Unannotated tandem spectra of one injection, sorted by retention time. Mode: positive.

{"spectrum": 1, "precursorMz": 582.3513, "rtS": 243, "Mz": [178.1107, 261.1225, 321.2178, 338.0264, 389.1443, 453.8761, 468.7822, 471.0636, 528.2139, 562.7766, 567.3015, 579.3119, 579.8135, 580.8099], "int": [30, 32, 25, 28, 32, 27, 30, 26, 44, 40, 40, 100, 44, 38]}

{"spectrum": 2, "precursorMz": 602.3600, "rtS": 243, "Mz": [175.0943, 177.1117, 199.1301, 221.1425, 327.2004, 362.9297, 409.4475, 441.2538, 463.2527, 470.8144, 474.8996, 481.2584, 528.2486, 552.9357], "int": [57, 100, 33, 38, 31, 34, 44, 37, 37, 34, 42, 31, 32, 32]}

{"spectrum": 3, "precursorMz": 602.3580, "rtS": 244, "Mz": [188.1064, 221.1479, 238.0906, 265.1606, 269.9578, 283.1910, 383.0753, 402.9359, 404.8953, 419.2148, 452.0793, 527.2970, 535.8237, 569.3138], "int": [74, 69, 70, 66, 64, 100, 63, 58, 83, 89, 55, 62, 67, 66]}

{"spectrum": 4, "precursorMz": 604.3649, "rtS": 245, "Mz": [177.1142, 286.9136, 287.1444, 309.1847, 313.1185, 348.2019, 355.2415, 372.0563, 463.1609, 485.2979, 530.0016, 576.8920, 601.3276, 601.8419], "int": [66, 52, 45, 50, 47, 54, 56, 68, 72, 59, 66, 63, 61, 100]}

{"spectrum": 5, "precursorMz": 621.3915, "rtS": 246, "Mz": [177.1099, 188.1054, 201.1133, 210.1183, 221.1287, 265.1656, 339.9599, 365.4183, 382.0193, 408.8773, 435.2198, 468.9261, 516.9071, 569.3128], "int": [63, 81, 61, 66, 70, 89, 59, 67, 60, 68, 100, 56, 56, 80]}

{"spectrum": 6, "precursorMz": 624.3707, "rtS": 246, "Mz": [166.0985, 177.1119, 188.1001, 199.1285, 219.1242, 306.1591, 309.1943, 331.6725, 367.9131, 388.9181, 439.0773, 451.0232, 507.2999, 622.0209], "int": [20, 19, 23, 20, 23, 19, 20, 26, 20, 21, 19, 21, 19, 100]}

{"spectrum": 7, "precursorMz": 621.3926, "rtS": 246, "Mz": [175.0995, 220.0534, 221.1532, 288.1507, 327.2127, 369.0568, 395.2258, 424.4803, 473.1281, 479.2556, 488.0561, 541.2124, 551.3019, 558.0419], "int": [84, 82, 94, 86, 79, 87, 99, 75, 100, 79, 90, 72, 99, 72]}

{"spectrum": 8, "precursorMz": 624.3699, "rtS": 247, "Mz": [188.1032, 305.1432, 306.1454, 313.9661, 337.9497, 440.9108, 501.9930, 509.2924, 528.8779, 529.0166, 558.0194, 575.2936, 622.0296, 622.0859], "int": [18, 14, 13, 16, 13, 13, 14, 16, 16, 15, 17, 14, 100, 14]}

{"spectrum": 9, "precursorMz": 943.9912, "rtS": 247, "Mz": [377.0215, 536.6410, 542.9257, 563.8687, 564.9512, 607.1895, 650.9611, 666.3476, 723.2714, 784.0294, 789.9497, 811.8989, 909.8525, 943.9918], "int": [11, 12, 12, 11, 13, 12, 12, 14, 13, 11, 13, 12, 11, 100]}

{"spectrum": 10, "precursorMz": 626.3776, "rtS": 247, "Mz": [178.1140, 205.0874, 265.1569, 279.1604, 328.0162, 371.0360, 427.4265, 432.1887, 462.1463, 484.0818, 523.2715, 551.3125, 623.0249, 624.8387], "int": [71, 59, 74, 59, 65, 63, 71, 83, 64, 65, 100, 62, 64, 91]}

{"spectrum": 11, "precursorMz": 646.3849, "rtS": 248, "Mz": [177.1142, 210.1235, 221.1348, 322.1065, 410.8577, 440.9564, 464.9454, 466.8531, 520.8827, 536.5599, 584.3375, 586.3137, 607.9597, 632.3674], "int": [62, 65, 100, 57, 59, 67, 74, 67, 56, 54, 59, 86, 74, 62]}

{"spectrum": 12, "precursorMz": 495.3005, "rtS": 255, "Mz": [187.0924, 262.1269, 265.9734, 266.9160, 296.2019, 306.1445, 312.8789, 314.9520, 351.9958, 389.1902, 401.0294, 459.1061, 460.2476, 481.2616], "int": [79, 100, 95, 79, 65, 69, 80, 66, 70, 77, 74, 76, 66, 80]}

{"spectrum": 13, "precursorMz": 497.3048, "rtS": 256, "Mz": [249.1039, 260.0388, 267.1754, 271.0929, 277.9442, 301.0165, 328.1193, 330.0987, 397.9314, 399.1703, 409.0272, 437.2259, 451.4882, 481.9337], "int": [61, 79, 47, 50, 45, 83, 43, 43, 45, 48, 44, 100, 56, 55]}

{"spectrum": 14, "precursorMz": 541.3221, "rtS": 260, "Mz": [177.1138, 178.1157, 188.1035, 210.1182, 221.1370, 256.9690, 283.1805, 396.4397, 402.8649, 424.4695, 524.2728, 525.2963, 529.8171, 539.3580], "int": [75, 38, 50, 48, 100, 41, 59, 39, 40, 40, 64, 71, 60, 42]}

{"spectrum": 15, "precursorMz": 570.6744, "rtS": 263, "Mz": [177.1106, 188.0998, 190.1211, 265.1654, 300.9543, 309.1930, 360.9780, 433.2306, 441.7660, 480.9125, 525.2787, 527.9543, 552.3018, 556.2950], "int": [100, 41, 44, 49, 37, 39, 36, 49, 59, 33, 41, 33, 89, 34]}

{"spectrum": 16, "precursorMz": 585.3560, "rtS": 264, "Mz": [177.1105, 188.1006, 199.0923, 201.0065, 221.1397, 287.1489, 353.2115, 355.9091, 361.0038, 391.1990, 419.2330, 482.2640, 491.2743, 571.3425], "int": [82, 36, 40, 37, 100, 62, 45, 38, 40, 43, 44, 52, 42, 46]}

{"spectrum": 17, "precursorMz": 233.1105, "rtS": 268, "Mz": [172.0139, 177.0228, 216.9936, 233.1096], "int": [7, 7, 7, 100]}

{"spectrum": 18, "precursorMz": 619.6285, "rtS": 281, "Mz": [170.0182, 177.1132, 196.0864, 214.0543, 221.1391, 239.1490, 254.1350, 267.1814, 382.1165, 403.4875, 419.0074, 502.4658, 560.2920, 597.9257], "int": [51, 47, 66, 52, 100, 92, 55, 45, 58, 50, 56, 55, 77, 46]}

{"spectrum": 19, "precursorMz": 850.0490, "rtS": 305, "Mz": [542.6477, 551.3091, 579.8389, 607.0751, 624.6181, 653.0491, 673.7432, 687.8889, 764.9584, 771.0106, 791.1713, 808.0005, 808.9904, 835.0330], "int": [13, 13, 14, 12, 14, 15, 18, 13, 11, 11, 15, 100, 11, 13]}

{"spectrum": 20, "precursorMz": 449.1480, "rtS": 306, "Mz": [173.0479, 175.0257, 187.0323, 215.9190, 225.1893, 249.0338, 312.1122, 337.0231, 338.0287, 354.7382, 364.9086, 377.0879, 393.0943, 436.1578], "int": [8, 9, 9, 11, 6, 7, 8, 100, 12, 7, 7, 6, 46, 7]}

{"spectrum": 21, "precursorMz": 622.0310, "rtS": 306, "Mz": [259.1491, 330.9638, 379.9547, 393.2014, 456.0086, 469.2595, 476.0770, 481.1197, 491.0281, 515.1274, 525.4096, 589.9574, 619.1981, 622.0302], "int": [9, 11, 10, 13, 13, 15, 18, 12, 13, 10, 10, 9, 11, 100]}

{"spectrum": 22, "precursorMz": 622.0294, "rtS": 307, "Mz": [308.9301, 329.2625, 391.2056, 429.4995, 466.1521, 489.2231, 504.8348, 508.1074, 520.9754, 527.7053, 534.8120, 535.2913, 604.8184, 622.0248], "int": [8, 10, 10, 8, 9, 11, 8, 11, 8, 10, 8, 10, 10, 100]}

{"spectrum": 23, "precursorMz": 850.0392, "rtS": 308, "Mz": [328.7670, 387.4123, 544.7480, 574.3690, 591.4303, 593.6662, 604.5930, 664.1938, 697.0104, 701.3703, 735.8170, 777.1151, 807.9979, 808.9976], "int": [13, 13, 11, 12, 11, 11, 13, 13, 11, 11, 12, 12, 100, 18]}

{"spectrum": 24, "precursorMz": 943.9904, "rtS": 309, "Mz": [195.1011, 223.0676, 378.3044, 424.4136, 437.0147, 644.7183, 720.8418, 748.9141, 814.0476, 834.4531, 840.8517, 852.6143, 925.4905, 943.9916], "int": [15, 15, 19, 25, 14, 18, 15, 16, 17, 16, 17, 22, 14, 100]}

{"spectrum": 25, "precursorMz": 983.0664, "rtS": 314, "Mz": [365.2732, 434.8888, 522.9825, 604.8979, 651.0352, 657.0216, 704.7695, 704.9792, 766.9124, 772.9238, 782.7746, 804.9775, 922.0059, 923.0084], "int": [12, 11, 11, 11, 11, 12, 15, 15, 11, 11, 11, 11, 100, 14]}

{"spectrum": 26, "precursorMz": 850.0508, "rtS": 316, "Mz": [233.9594, 278.9703, 286.1469, 396.7599, 416.8514, 439.8683, 638.8635, 664.9546, 675.9679, 710.6573, 712.0630, 759.0331, 808.0095, 809.0159], "int": [12, 16, 12, 25, 13, 15, 12, 15, 13, 12, 19, 18, 100, 20]}

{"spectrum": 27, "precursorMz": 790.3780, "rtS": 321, "Mz": [249.1072, 267.1226, 349.2521, 370.1724, 387.1812, 398.8749, 409.1628, 446.7635, 503.2328, 514.9293, 637.9936, 700.8331, 727.9041, 743.0174], "int": [12, 59, 7, 7, 96, 8, 100, 8, 7, 8, 8, 8, 9, 8]}

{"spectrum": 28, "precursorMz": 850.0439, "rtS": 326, "Mz": [175.0307, 259.1600, 350.9817, 410.8002, 430.8704, 530.9732, 548.6638, 609.0485, 622.9884, 678.8408, 755.4096, 808.0032, 808.4006, 809.0192], "int": [10, 14, 9, 9, 11, 11, 15, 11, 9, 9, 9, 100, 13, 15]}

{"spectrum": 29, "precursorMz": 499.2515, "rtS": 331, "Mz": [245.0345, 298.7445, 309.8002, 316.9868, 336.0430, 337.9191, 354.1421, 354.9958, 360.2600, 375.0240, 377.2028, 399.0900, 414.0908, 499.2488], "int": [10, 12, 12, 8, 12, 10, 10, 11, 9, 11, 10, 8, 7, 100]}

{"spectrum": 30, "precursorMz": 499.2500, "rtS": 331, "Mz": [219.0675, 231.0966, 248.8081, 249.9808, 262.8906, 266.8765, 269.1014, 272.9238, 300.8582, 324.8517, 345.9961, 362.3981, 370.7674, 378.4619], "int": [86, 85, 74, 100, 91, 66, 70, 66, 71, 83, 85, 92, 77, 92]}

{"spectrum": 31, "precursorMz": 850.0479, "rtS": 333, "Mz": [251.1383, 278.8793, 365.9333, 371.1439, 423.1411, 425.0612, 446.7990, 481.2646, 577.6024, 654.9543, 685.0060, 808.0012, 808.4750, 835.0601], "int": [12, 11, 10, 12, 10, 18, 11, 9, 13, 9, 11, 100, 11, 13]}

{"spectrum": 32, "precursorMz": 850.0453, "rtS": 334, "Mz": [327.2247, 580.8920, 581.9243, 592.1973, 635.9653, 661.0208, 672.7931, 695.1513, 698.1409, 756.9736, 763.4518, 807.9987, 809.0065, 810.0013], "int": [9, 11, 11, 8, 9, 11, 8, 13, 9, 7, 7, 100, 15, 10]}

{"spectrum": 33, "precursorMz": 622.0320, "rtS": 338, "Mz": [233.0255, 245.9736, 256.9698, 322.1360, 324.9570, 347.0779, 349.1909, 351.9573, 393.9696, 413.9883, 414.9597, 478.0886, 502.0624, 622.0332], "int": [16, 15, 13, 14, 14, 15, 13, 10, 11, 13, 12, 12, 19, 100]}

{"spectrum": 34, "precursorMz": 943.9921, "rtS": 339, "Mz": [445.7484, 499.1553, 536.3839, 539.5443, 580.7695, 663.0331, 685.7722, 724.0131, 744.8879, 844.0707, 908.7911, 914.2603, 927.1287, 943.9884], "int": [8, 9, 8, 10, 7, 6, 9, 8, 6, 6, 6, 7, 8, 100]}

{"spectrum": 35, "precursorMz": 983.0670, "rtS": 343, "Mz": [349.1732, 376.4142, 409.1745, 410.1732, 481.1360, 482.9739, 490.1816, 686.9891, 795.9103, 854.8564, 878.6207, 886.9733, 919.1314, 922.0153], "int": [9, 15, 100, 14, 9, 10, 9, 10, 13, 9, 10, 10, 10, 46]}

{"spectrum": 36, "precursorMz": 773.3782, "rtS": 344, "Mz": [175.0140, 176.0185, 331.1302, 332.1348, 353.0055, 387.1917, 388.1910, 409.1721, 426.2682, 481.0942, 556.0788, 627.0743, 717.0034, 757.9089], "int": [6, 3, 100, 27, 3, 69, 10, 17, 4, 4, 3, 4, 3, 3]}

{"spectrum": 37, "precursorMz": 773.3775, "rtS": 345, "Mz": [179.0791, 216.1176, 231.0724, 327.1280, 331.1326, 332.1334, 381.2994, 387.1927, 388.1987, 409.1729, 437.1031, 473.0188, 502.1076, 565.1354], "int": [8, 8, 8, 8, 100, 20, 8, 62, 20, 15, 8, 8, 9, 8]}

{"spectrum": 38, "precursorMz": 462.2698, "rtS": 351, "Mz": [173.0820, 174.0806, 199.0971, 200.1097, 211.1334, 217.1072, 218.1114, 255.1567, 256.1593, 300.0222, 345.1523, 401.2182, 445.2464, 446.2453], "int": [59, 9, 9, 9, 24, 72, 20, 39, 16, 10, 11, 15, 100, 30]}

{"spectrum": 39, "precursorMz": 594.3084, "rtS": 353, "Mz": [247.1698, 248.9541, 250.9715, 292.8927, 309.1439, 311.1231, 329.1346, 331.8076, 347.1299, 403.2090, 434.6768, 470.2165, 566.7899, 567.0333], "int": [6, 7, 5, 12, 8, 100, 11, 5, 10, 8, 6, 7, 5, 5]}

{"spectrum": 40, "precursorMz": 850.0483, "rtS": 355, "Mz": [207.0629, 254.1466, 298.8593, 311.1271, 437.1911, 437.2564, 438.1940, 525.4905, 562.6966, 673.1754, 740.5381, 807.9966, 809.0179, 810.0209], "int": [10, 10, 9, 14, 100, 8, 21, 7, 8, 6, 7, 66, 8, 9]}

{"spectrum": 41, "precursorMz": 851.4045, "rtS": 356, "Mz": [190.9567, 311.1266, 332.9825, 343.2708, 345.1315, 420.8473, 437.1961, 438.1968, 632.9171, 753.8566, 807.9935, 808.9933, 809.1346, 810.0183], "int": [8, 9, 13, 7, 7, 8, 100, 36, 8, 8, 67, 10, 7, 10]}

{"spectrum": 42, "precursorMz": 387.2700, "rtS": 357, "Mz": [200.9471, 243.0858, 265.1679, 266.8498, 290.8625, 329.3204, 331.1347, 343.9704, 367.2523, 387.2688], "int": [9, 10, 6, 8, 4, 6, 6, 5, 5, 100]}

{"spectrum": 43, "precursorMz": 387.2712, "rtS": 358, "Mz": [193.0995, 219.1729, 241.1998, 245.9463, 261.1404, 265.1591, 291.0041, 298.9622, 303.0980, 325.9497, 367.2683, 368.7975, 385.2268, 387.2717], "int": [10, 10, 10, 12, 10, 32, 13, 12, 14, 12, 14, 16, 10, 100]}

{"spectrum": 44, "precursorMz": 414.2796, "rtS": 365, "Mz": [177.0918, 200.9404, 237.1302, 238.1233, 263.9764, 265.0178, 267.0680, 274.9370, 315.1727, 316.1739, 323.1987, 352.2179, 362.2547, 412.1831], "int": [17, 15, 100, 15, 14, 12, 12, 15, 56, 14, 13, 12, 16, 17]}

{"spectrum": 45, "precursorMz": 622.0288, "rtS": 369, "Mz": [177.0896, 215.1763, 292.8920, 297.6871, 325.1411, 355.1520, 434.0736, 446.9889, 480.9417, 523.0999, 532.8616, 566.9625, 568.2637, 622.0284], "int": [10, 9, 20, 9, 32, 9, 10, 9, 11, 9, 10, 9, 9, 100]}

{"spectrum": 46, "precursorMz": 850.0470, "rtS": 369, "Mz": [203.1444, 213.0455, 269.1357, 465.0340, 511.9264, 517.0077, 525.8974, 605.5550, 632.0198, 665.0072, 740.8430, 808.0012, 809.0072, 809.1319], "int": [15, 18, 14, 17, 17, 15, 16, 21, 16, 16, 15, 100, 23, 13]}

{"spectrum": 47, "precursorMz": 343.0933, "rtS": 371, "Mz": [191.1078, 215.9942, 222.1472, 222.9085, 228.0333, 237.1160, 261.0135, 262.0179, 263.0003, 265.0618, 280.1719, 282.2774], "int": [10, 9, 15, 7, 9, 10, 100, 14, 12, 9, 10, 25]}

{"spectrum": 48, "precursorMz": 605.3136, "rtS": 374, "Mz": [219.1218, 229.1441, 271.0467, 274.1745, 305.1621, 325.1408, 326.1385, 327.1424, 339.0571, 341.2335, 353.1493, 435.2303, 440.1812, 536.9739], "int": [10, 7, 11, 7, 8, 100, 21, 13, 7, 8, 8, 8, 7, 9]}

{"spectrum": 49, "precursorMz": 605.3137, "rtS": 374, "Mz": [208.0498, 233.1725, 325.1426, 326.1334, 327.1447, 327.1785, 361.1166, 379.1462, 425.7812, 451.2217, 480.2184, 538.8527, 548.0533, 585.2684], "int": [9, 8, 100, 7, 11, 9, 15, 8, 7, 8, 10, 7, 8, 7]}

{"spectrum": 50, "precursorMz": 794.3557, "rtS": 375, "Mz": [222.1101, 292.2128, 297.1806, 364.1846, 489.1609, 504.1866, 628.7986, 674.3396, 675.3008, 679.2130, 693.3444, 734.3355, 735.3346, 794.3522], "int": [10, 18, 12, 14, 10, 11, 12, 22, 13, 11, 11, 50, 20, 100]}

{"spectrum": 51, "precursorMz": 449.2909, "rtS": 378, "Mz": [199.1212, 225.1038, 242.1266, 243.1326, 268.1052, 269.1070, 269.1561, 302.8313, 324.2064, 325.2079, 350.1845, 351.1898, 359.1541, 367.2187], "int": [18, 26, 27, 15, 46, 25, 6, 6, 100, 20, 84, 25, 8, 12]}

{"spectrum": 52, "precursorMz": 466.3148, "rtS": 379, "Mz": [225.1044, 226.1118, 242.1263, 268.1095, 285.1328, 290.9396, 324.2045, 325.2104, 325.2710, 350.1857, 351.1890, 367.2074, 368.2180, 380.2919], "int": [13, 11, 53, 38, 14, 15, 100, 71, 11, 77, 12, 28, 23, 15]}

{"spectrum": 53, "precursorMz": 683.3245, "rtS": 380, "Mz": [180.8878, 339.4203, 357.2006, 365.2932, 372.1607, 389.1323, 452.1251, 470.0938, 527.2216, 543.1724, 573.1179, 609.2916, 635.0715, 683.3239], "int": [17, 17, 15, 13, 11, 13, 16, 14, 11, 12, 14, 14, 12, 100]}

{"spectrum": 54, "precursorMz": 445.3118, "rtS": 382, "Mz": [246.0566, 247.9824, 280.1836, 298.2249, 309.1826, 316.9519, 351.1292, 362.1904, 364.9193, 387.2942, 387.3734, 439.1871, 439.7164, 445.3141], "int": [11, 9, 9, 13, 7, 11, 7, 33, 9, 9, 10, 7, 7, 100]}

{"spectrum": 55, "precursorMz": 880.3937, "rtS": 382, "Mz": [173.0063, 318.2122, 395.0797, 510.2761, 520.8585, 560.7476, 578.0457, 620.9122, 640.9695, 644.7726, 695.0610, 820.3646, 822.3704, 880.3929], "int": [10, 10, 15, 8, 9, 11, 11, 10, 9, 9, 12, 17, 9, 100]}

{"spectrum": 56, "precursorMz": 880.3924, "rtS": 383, "Mz": [248.1545, 276.1699, 438.2744, 456.2724, 467.9649, 594.9122, 641.9594, 653.0240, 700.3295, 735.4678, 760.3656, 820.3577, 821.3762, 880.3889], "int": [12, 15, 11, 13, 11, 12, 12, 11, 14, 17, 11, 19, 18, 100]}

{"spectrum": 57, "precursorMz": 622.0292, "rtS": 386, "Mz": [263.0826, 284.8869, 297.0187, 303.2319, 363.1962, 393.9677, 414.9676, 451.1273, 454.1226, 505.1287, 540.0087, 578.3323, 619.4413, 620.0652], "int": [85, 52, 51, 60, 57, 100, 69, 61, 61, 61, 66, 67, 51, 66]}

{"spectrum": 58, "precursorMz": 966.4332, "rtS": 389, "Mz": [247.0844, 268.2240, 401.1842, 435.2174, 465.2647, 499.0511, 646.5423, 700.9940, 709.3293, 906.4119, 907.0975, 907.4146, 908.4205, 966.4286], "int": [14, 15, 18, 13, 12, 13, 14, 12, 18, 18, 12, 19, 14, 100]}

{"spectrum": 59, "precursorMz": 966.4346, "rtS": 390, "Mz": [298.1826, 314.2072, 349.9121, 399.1750, 401.1729, 405.2673, 593.9274, 597.2012, 840.8678, 846.4000, 872.0471, 906.3905, 948.0768, 966.4321], "int": [11, 11, 12, 11, 11, 10, 10, 10, 9, 9, 11, 20, 9, 100]}

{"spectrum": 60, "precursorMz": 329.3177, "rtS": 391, "Mz": [194.0306, 202.9532, 211.1011, 227.0857, 229.1241, 257.2623, 268.2629, 282.8856, 299.0147, 313.2026, 326.9656], "int": [15, 10, 11, 11, 14, 4, 100, 6, 8, 18, 9]}

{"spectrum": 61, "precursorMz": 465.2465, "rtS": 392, "Mz": [234.8754, 280.9330, 282.1364, 284.9331, 299.1833, 309.0116, 318.1283, 319.0990, 336.1509, 367.2648, 368.2743, 431.2003, 446.9390, 465.2451], "int": [5, 7, 7, 6, 6, 10, 7, 8, 5, 34, 5, 7, 7, 100]}

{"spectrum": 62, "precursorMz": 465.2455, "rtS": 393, "Mz": [228.9822, 307.1367, 339.1604, 343.8009, 347.1541, 349.1016, 367.2588, 368.2638, 385.2937, 386.2955, 387.2658, 410.8802, 463.3268, 465.2462], "int": [6, 4, 3, 4, 5, 5, 20, 8, 7, 7, 5, 4, 5, 100]}

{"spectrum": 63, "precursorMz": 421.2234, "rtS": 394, "Mz": [204.1377, 228.8979, 246.9645, 249.0009, 259.1759, 266.1066, 269.2053, 293.1874, 304.9182, 339.1676, 341.2661, 342.2666, 342.4131, 419.1838], "int": [6, 6, 9, 6, 10, 7, 6, 7, 6, 6, 100, 21, 8, 10]}

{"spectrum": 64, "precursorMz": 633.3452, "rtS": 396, "Mz": [175.9961, 194.9491, 302.1943, 318.9271, 338.2728, 339.1583, 340.1593, 357.1695, 374.1758, 421.0696, 571.2359, 572.2413, 597.3822, 614.3560], "int": [10, 12, 9, 9, 11, 100, 15, 10, 12, 10, 11, 8, 11, 13]}

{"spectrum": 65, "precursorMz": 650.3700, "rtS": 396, "Mz": [235.0217, 292.8895, 339.1572, 340.1575, 341.1589, 351.1595, 357.1723, 409.0986, 415.1865, 418.1611, 475.0275, 503.8831, 630.3492, 648.8584], "int": [6, 9, 100, 17, 12, 5, 9, 5, 6, 8, 5, 5, 6, 6]}

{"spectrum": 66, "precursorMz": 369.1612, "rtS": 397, "Mz": [215.1767, 246.1499, 264.9210, 285.1872, 289.2002, 289.2892, 333.1446, 334.1501, 335.1399, 335.1732, 351.1490, 352.1535, 353.1886, 369.1595], "int": [11, 13, 13, 11, 11, 10, 22, 10, 10, 14, 11, 9, 15, 100]}

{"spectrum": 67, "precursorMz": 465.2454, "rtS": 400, "Mz": [214.0188, 242.9516, 245.0448, 254.9550, 270.9985, 280.8871, 282.8851, 385.2902, 386.2917, 387.2957, 445.2805, 447.2851, 450.1671, 465.2443], "int": [4, 3, 3, 3, 4, 4, 4, 29, 10, 4, 4, 3, 5, 100]}

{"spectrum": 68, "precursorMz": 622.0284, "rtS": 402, "Mz": [232.1292, 274.9291, 285.0201, 327.8889, 340.8705, 368.0001, 369.2511, 371.9135, 391.0114, 463.1829, 468.9858, 532.9597, 540.0306, 622.0272], "int": [14, 13, 15, 15, 19, 14, 14, 16, 19, 14, 15, 14, 17, 100]}

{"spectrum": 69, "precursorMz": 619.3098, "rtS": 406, "Mz": [224.1223, 244.0425, 285.0537, 316.9513, 356.2193, 366.9263, 419.8887, 499.3635, 501.2612, 510.3969, 527.1204, 539.9993, 617.2182, 619.3107], "int": [6, 12, 9, 7, 7, 6, 9, 7, 7, 6, 6, 7, 5, 100]}

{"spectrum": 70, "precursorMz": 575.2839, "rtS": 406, "Mz": [186.0936, 233.0325, 340.8647, 365.1462, 377.1271, 404.7968, 429.0477, 431.2270, 445.2581, 449.3892, 494.3080, 513.2591, 573.1725, 575.2811], "int": [6, 6, 5, 6, 5, 5, 7, 8, 5, 6, 6, 9, 13, 100]}

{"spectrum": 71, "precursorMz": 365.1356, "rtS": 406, "Mz": [186.0433, 208.9864, 236.1649, 237.1479, 238.2495, 242.9133, 277.0980, 293.2166, 296.9582, 328.9246, 339.2212, 349.2779, 363.1884, 365.1398], "int": [16, 18, 17, 14, 17, 16, 15, 17, 17, 16, 15, 14, 11, 100]}

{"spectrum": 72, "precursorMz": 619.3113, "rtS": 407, "Mz": [292.8768, 336.0335, 371.8940, 374.0075, 376.0977, 399.1035, 419.2460, 435.9753, 441.0169, 475.1493, 499.3665, 527.8057, 541.1169, 619.3089], "int": [5, 8, 5, 8, 6, 6, 5, 5, 5, 6, 8, 6, 7, 100]}

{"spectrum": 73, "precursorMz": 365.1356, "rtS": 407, "Mz": [212.8642, 215.0693, 236.9979, 243.1042, 249.1061, 268.9664, 281.0023, 291.1937, 295.0973, 299.1298, 319.2514, 350.3336, 359.2463, 365.1329], "int": [19, 26, 18, 16, 5, 16, 20, 14, 11, 19, 8, 12, 14, 100]}

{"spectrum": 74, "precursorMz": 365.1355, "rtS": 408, "Mz": [189.0493, 225.0266, 246.9731, 284.0948, 284.7743, 322.9073, 323.1721, 348.1757, 357.0677, 365.1398], "int": [10, 7, 14, 11, 10, 8, 10, 12, 10, 100]}

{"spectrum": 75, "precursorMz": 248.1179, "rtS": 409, "Mz": [185.0114, 187.1088, 193.1196, 203.0236, 204.0217, 206.9672, 221.0316], "int": [57, 23, 21, 100, 29, 11, 31]}

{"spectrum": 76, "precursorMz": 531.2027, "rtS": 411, "Mz": [211.1287, 229.1409, 267.0905, 285.1002, 344.1223, 345.2271, 413.1434, 451.2276, 451.3396, 477.2400, 495.2251, 496.2307, 497.2321, 531.2035], "int": [5, 5, 8, 16, 5, 4, 23, 6, 7, 5, 91, 15, 6, 100]}

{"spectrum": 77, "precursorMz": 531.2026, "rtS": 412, "Mz": [239.0738, 297.1659, 324.2257, 369.1681, 370.2370, 413.1516, 413.1984, 414.1937, 423.1504, 451.3368, 483.2764, 495.2277, 515.2203, 531.1989], "int": [14, 13, 19, 13, 16, 44, 23, 19, 13, 42, 13, 100, 15, 96]}

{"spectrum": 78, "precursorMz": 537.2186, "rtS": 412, "Mz": [276.1270, 324.0043, 324.2227, 325.2400, 345.2417, 349.1617, 413.1671, 443.1968, 451.3351, 452.3286, 470.2697, 479.2654, 480.1341, 480.2588], "int": [10, 10, 11, 12, 9, 9, 8, 7, 8, 8, 11, 100, 8, 36]}

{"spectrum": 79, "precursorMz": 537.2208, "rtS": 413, "Mz": [315.1017, 321.7931, 331.0818, 396.1525, 399.1140, 408.1848, 433.6575, 452.3373, 479.2568, 480.2596, 481.2718, 532.2326, 534.4187, 535.1948], "int": [10, 11, 11, 16, 10, 10, 13, 18, 100, 39, 14, 11, 13, 11]}

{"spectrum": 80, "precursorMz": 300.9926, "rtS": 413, "Mz": [165.9793, 166.9864, 197.9438, 237.0473, 237.0746, 240.2320, 242.0080, 266.0250, 266.9997, 268.0145, 269.0188, 270.0058, 298.9423, 300.9901], "int": [9, 5, 6, 3, 4, 13, 3, 3, 3, 4, 7, 3, 3, 100]}

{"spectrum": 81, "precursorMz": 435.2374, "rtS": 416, "Mz": [253.0946, 284.9211, 310.0644, 317.1948, 319.1942, 332.1852, 338.3145, 355.2068, 355.2835, 356.2884, 357.2906, 383.1825, 392.1637, 415.2094], "int": [8, 9, 11, 6, 9, 8, 6, 5, 100, 15, 15, 4, 9, 8]}

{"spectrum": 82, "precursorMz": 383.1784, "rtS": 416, "Mz": [198.1103, 234.0627, 247.2486, 250.2106, 263.1534, 322.3064, 322.3837, 323.3116, 324.3153, 326.8663, 344.8833, 365.1667, 381.3239, 383.1784], "int": [7, 7, 10, 8, 7, 100, 7, 24, 18, 8, 13, 11, 12, 9]}

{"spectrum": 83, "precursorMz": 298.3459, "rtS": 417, "Mz": [165.9905, 166.9884, 186.2224, 211.1492, 216.1641, 223.1094, 227.0640, 267.0053, 267.1005, 268.0070, 268.0652, 268.2789, 278.1712, 298.3443], "int": [8, 6, 12, 4, 5, 11, 7, 4, 4, 9, 7, 7, 5, 100]}

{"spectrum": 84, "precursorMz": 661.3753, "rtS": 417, "Mz": [324.2517, 325.2829, 329.1750, 353.1769, 354.1757, 362.9173, 363.9173, 408.9118, 481.2525, 483.2801, 528.3506, 604.5446, 653.9064, 659.3600], "int": [12, 18, 12, 100, 13, 11, 16, 13, 17, 14, 13, 15, 17, 14]}

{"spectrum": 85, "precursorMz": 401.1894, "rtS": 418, "Mz": [203.8534, 236.0151, 239.0036, 283.2603, 296.1745, 304.2220, 305.2038, 313.2081, 317.0233, 347.1640, 365.2376, 379.1626, 383.1755, 401.1891], "int": [10, 13, 10, 10, 9, 14, 14, 10, 11, 39, 12, 13, 100, 34]}

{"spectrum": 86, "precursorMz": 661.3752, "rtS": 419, "Mz": [234.1536, 255.2275, 342.1126, 353.1726, 354.1763, 371.1825, 381.1677, 384.1757, 431.1526, 446.7684, 451.0840, 463.0720, 531.4517, 656.4376], "int": [7, 10, 8, 100, 34, 10, 9, 8, 8, 9, 8, 9, 10, 9]}

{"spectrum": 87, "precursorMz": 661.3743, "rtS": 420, "Mz": [177.1115, 181.0666, 255.2276, 333.1983, 337.2159, 353.1675, 354.1701, 355.1639, 380.2886, 383.1735, 411.1121, 417.1149, 427.2170, 496.0242], "int": [34, 27, 34, 16, 20, 100, 48, 18, 18, 27, 18, 15, 23, 15]}

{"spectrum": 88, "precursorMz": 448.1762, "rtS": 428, "Mz": [199.1201, 205.9552, 232.0416, 239.1383, 285.1007, 293.2010, 395.1501, 403.1877, 404.1883, 405.1892, 406.1890, 416.2082, 422.1894, 448.1762], "int": [6, 4, 9, 5, 5, 5, 5, 5, 100, 16, 5, 4, 5, 17]}

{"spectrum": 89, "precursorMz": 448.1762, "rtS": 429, "Mz": [196.0744, 225.1012, 232.0364, 234.0367, 249.1176, 309.1742, 329.1743, 362.8564, 378.1528, 384.0030, 385.2458, 404.1889, 405.1842, 408.9126], "int": [4, 4, 7, 4, 3, 4, 4, 4, 4, 4, 5, 100, 20, 5]}

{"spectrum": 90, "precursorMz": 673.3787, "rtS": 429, "Mz": [173.0786, 211.1357, 217.1066, 229.1406, 255.1587, 345.1536, 401.2182, 404.1957, 445.2444, 446.2477, 483.2898, 575.4058, 576.4162, 673.3691], "int": [50, 40, 70, 26, 78, 38, 100, 21, 41, 26, 37, 47, 36, 51]}

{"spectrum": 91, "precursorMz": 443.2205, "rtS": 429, "Mz": [198.0561, 210.0586, 212.0501, 228.0699, 254.1748, 272.0577, 275.0657, 288.9989, 296.1411, 312.1255, 331.1268, 367.1754, 382.2025, 383.2217], "int": [20, 86, 18, 83, 23, 38, 23, 20, 21, 20, 26, 16, 100, 33]}

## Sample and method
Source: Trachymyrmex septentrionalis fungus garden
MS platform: maXis
Method: C18 reversed phase, ESI, maXis Q-TOF
Extract: dichloromethane/methanol
Material: fungus garden
Study: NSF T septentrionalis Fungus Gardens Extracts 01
